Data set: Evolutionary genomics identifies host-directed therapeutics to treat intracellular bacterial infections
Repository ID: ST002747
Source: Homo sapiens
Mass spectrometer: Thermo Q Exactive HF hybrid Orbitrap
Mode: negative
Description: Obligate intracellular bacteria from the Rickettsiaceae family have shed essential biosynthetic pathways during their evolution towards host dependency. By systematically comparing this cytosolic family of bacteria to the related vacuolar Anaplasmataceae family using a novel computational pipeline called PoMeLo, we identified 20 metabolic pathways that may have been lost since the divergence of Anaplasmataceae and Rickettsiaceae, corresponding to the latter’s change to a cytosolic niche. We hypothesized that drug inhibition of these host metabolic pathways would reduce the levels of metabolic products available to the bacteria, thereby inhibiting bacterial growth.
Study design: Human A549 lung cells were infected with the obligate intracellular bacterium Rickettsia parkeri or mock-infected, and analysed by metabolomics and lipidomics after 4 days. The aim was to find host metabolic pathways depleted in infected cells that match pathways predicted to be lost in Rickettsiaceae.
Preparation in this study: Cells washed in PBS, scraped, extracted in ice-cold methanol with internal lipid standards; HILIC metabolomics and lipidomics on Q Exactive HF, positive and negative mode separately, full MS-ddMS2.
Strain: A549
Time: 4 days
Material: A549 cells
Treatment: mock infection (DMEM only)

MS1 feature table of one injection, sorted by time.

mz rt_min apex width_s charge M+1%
874.5940 5.40 6.7e5 5 - -
775.5994 5.40 4.9e5 4 - -
782.3762 5.40 4.5e5 3 - -
810.4040 5.40 3.9e5 7 - -
309.2800 5.40 3.8e5 15 - -
761.5850 5.40 3.5e5 6 - -
826.3993 5.40 3.2e5 5 - -
806.5777 5.40 3.1e5 5 - -
304.2364 5.40 2.6e5 31 - -
338.1975 5.40 2.5e5 25 - -
508.3502 5.40 2.2e5 15 - -
847.5719 5.41 4.0e5 4 - -
737.3264 5.41 3.5e5 3 - -
701.5127 5.41 3.1e5 8 - -
1478.0453 5.41 2.1e5 4 - -
1587.1414 5.41 1.9e5 7 - -
860.5846 5.41 1.8e5 3 - -
1578.0955 5.42 6.2e5 4 1 100
1496.0722 5.42 5.5e5 4 1 83
1472.0694 5.42 4.5e5 8 - -
734.5370 5.42 1.3e6 4 1 53
754.3417 5.42 9.1e5 4 1 28
740.3261 5.42 8.0e5 4 1 35
1528.0605 5.42 6.0e5 3 1 93
692.3050 5.42 5.8e5 4 - -
927.5988 5.42 4.1e5 6 1 71
788.1555 5.42 4.0e5 5 - -
665.5370 5.42 2.0e5 14 - -
236.1051 5.43 2.8e5 32 - -
1473.0736 5.44 3.2e5 9 1 70
786.3035 5.44 2.6e5 2 - -
1586.1371 5.44 2.5e5 5 - -
465.3263 5.44 2.5e5 8 - -
739.4741 5.44 2.2e5 4 - -
800.3209 5.44 1.9e5 2 - -
900.6080 5.44 1.8e5 2 - -
705.5681 5.44 1.7e5 9 - -
298.1300 5.45 4.9e5 26 - -
851.5638 5.45 2.3e5 4 - -
301.7901 5.45 8.8e5 3 - -
1572.1206 5.45 5.9e5 5 1 111
1523.0899 5.45 5.2e5 7 1 51
488.3600 5.45 2.9e5 12 - -
833.5818 5.45 2.7e5 3 - -
836.5825 5.46 1.2e6 4 1 59
1499.0901 5.46 3.1e5 10 1 51
295.2278 5.46 2.9e5 9 - -
567.5112 5.46 2.8e5 4 - -
1454.0242 5.46 2.2e5 5 - -
491.3389 5.46 1.8e5 4 - -
899.6037 5.47 3.5e5 5 - -
679.5526 5.47 3.1e5 31 - -
306.2520 5.47 2.6e5 29 - -
553.4957 5.47 2.4e5 4 - -
222.3967 5.47 2.4e5 13 - -
222.4028 5.47 2.1e5 12 - -
893.6083 5.48 3.4e5 12 - -
570.5108 5.48 3.2e5 4 - -
691.5018 5.48 2.9e5 4 - -
280.2363 5.48 2.5e5 14 - -
310.2025 5.48 2.2e5 16 - -
301.7954 5.49 6.1e5 5 - -
389.2911 5.49 4.1e5 35 - -
1554.0755 5.49 3.1e5 6 1 87
792.3935 5.49 2.7e5 4 - -
596.5181 5.49 1.7e5 4 - -
577.4957 5.50 5.9e5 5 - -
493.3593 5.50 5.1e5 20 - -
1480.0498 5.50 3.0e5 5 - -
508.3759 5.50 2.8e5 11 - -
1550.1098 5.50 2.8e5 4 - -
1455.0273 5.50 2.2e5 6 - -
505.3533 5.50 2.0e5 8 - -
828.5298 5.50 1.8e5 4 - -
797.6057 5.50 1.6e6 4 1 55
733.5519 5.50 6.7e5 5 1 56
1530.0696 5.50 4.2e5 4 - -
556.4952 5.50 2.8e5 4 - -
1481.0755 5.50 2.7e5 4 - -
670.4828 5.50 2.6e5 5 - -
879.5971 5.50 2.5e5 10 - -
580.4954 5.51 1.6e6 5 1 36
1456.0728 5.51 2.7e5 8 1 106
677.5358 5.51 2.7e5 8 - -
676.5281 5.51 2.3e5 4 - -
890.6378 5.51 2.1e5 4 - -
535.4925 5.51 2.0e5 3 - -
744.4569 5.51 1.9e5 5 - -
1534.1262 5.51 1.8e5 4 - -
862.5982 5.52 7.3e5 5 - -
625.5056 5.52 2.8e5 18 - -
794.6070 5.52 2.5e5 4 - -
753.5750 5.52 2.2e5 4 - -
578.4981 5.52 1.9e5 5 - -
876.6141 5.53 8.7e5 5 1 55
1531.0919 5.53 5.9e5 4 - -
1512.0470 5.53 5.4e5 3 1 93
786.3044 5.53 5.3e5 4 1 39
1438.0671 5.53 2.4e5 3 - -
768.3572 5.53 2.5e5 3 - -
